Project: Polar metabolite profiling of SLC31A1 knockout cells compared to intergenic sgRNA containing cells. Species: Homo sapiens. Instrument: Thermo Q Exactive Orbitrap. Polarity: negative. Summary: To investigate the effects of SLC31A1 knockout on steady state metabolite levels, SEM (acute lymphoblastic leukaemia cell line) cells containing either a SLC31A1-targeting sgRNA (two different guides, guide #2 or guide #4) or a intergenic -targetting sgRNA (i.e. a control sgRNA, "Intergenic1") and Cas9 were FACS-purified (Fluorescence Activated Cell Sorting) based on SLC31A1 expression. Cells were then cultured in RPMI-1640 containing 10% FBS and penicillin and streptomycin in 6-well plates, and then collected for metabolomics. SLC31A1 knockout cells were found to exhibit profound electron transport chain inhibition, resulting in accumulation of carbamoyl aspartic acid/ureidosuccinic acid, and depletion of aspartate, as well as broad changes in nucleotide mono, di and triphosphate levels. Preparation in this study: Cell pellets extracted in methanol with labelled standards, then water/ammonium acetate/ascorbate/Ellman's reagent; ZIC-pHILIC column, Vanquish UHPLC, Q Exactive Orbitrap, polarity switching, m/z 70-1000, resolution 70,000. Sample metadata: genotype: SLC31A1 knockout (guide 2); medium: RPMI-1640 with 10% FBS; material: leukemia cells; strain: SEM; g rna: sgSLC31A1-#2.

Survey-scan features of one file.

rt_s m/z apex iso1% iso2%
713 87.009 3.9e5 - -
713 468.958 3.8e5 - -
713 269.014 2.8e5 - -
713 157.014 2.0e5 - -
713 351.057 1.4e5 - -
713 297.025 1.2e5 - -
713 142.999 9.7e4 - -
714 312.008 1.4e6 - -
714 360.971 1.1e6 11 -
714 173.009 9.8e5 - -
714 279.036 6.9e5 10 -
714 389.985 6.7e5 - -
714 281.997 5.2e5 - -
714 100.988 2.5e5 - -
714 477.069 1.5e5 - -
714 198.005 1.4e5 - -
714 467.962 1.3e5 - -
714 166.975 1.1e5 - -
714 228.051 1.0e5 - -
715 267.036 4.0e5 - -
715 187.025 3.3e5 - -
715 403.052 3.0e5 - -
715 359.974 3.0e5 - -
715 425.038 2.5e5 - -
715 438.948 1.7e5 - -
715 357.046 1.4e5 - -
715 220.993 1.1e5 - -
715 284.990 1.1e5 - -
715 193.035 9.6e4 - -
716 179.020 1.1e6 - -
716 308.072 2.2e5 - -
716 398.967 1.2e5 - -
716 427.053 1.1e5 - -
716 170.994 1.1e5 - -
716 271.009 9.4e4 - -
717 220.018 2.3e5 - -
717 321.008 1.5e5 - -
719 617.155 6.0e5 19 -
719 306.015 3.6e5 - -
719 304.996 3.2e5 - -
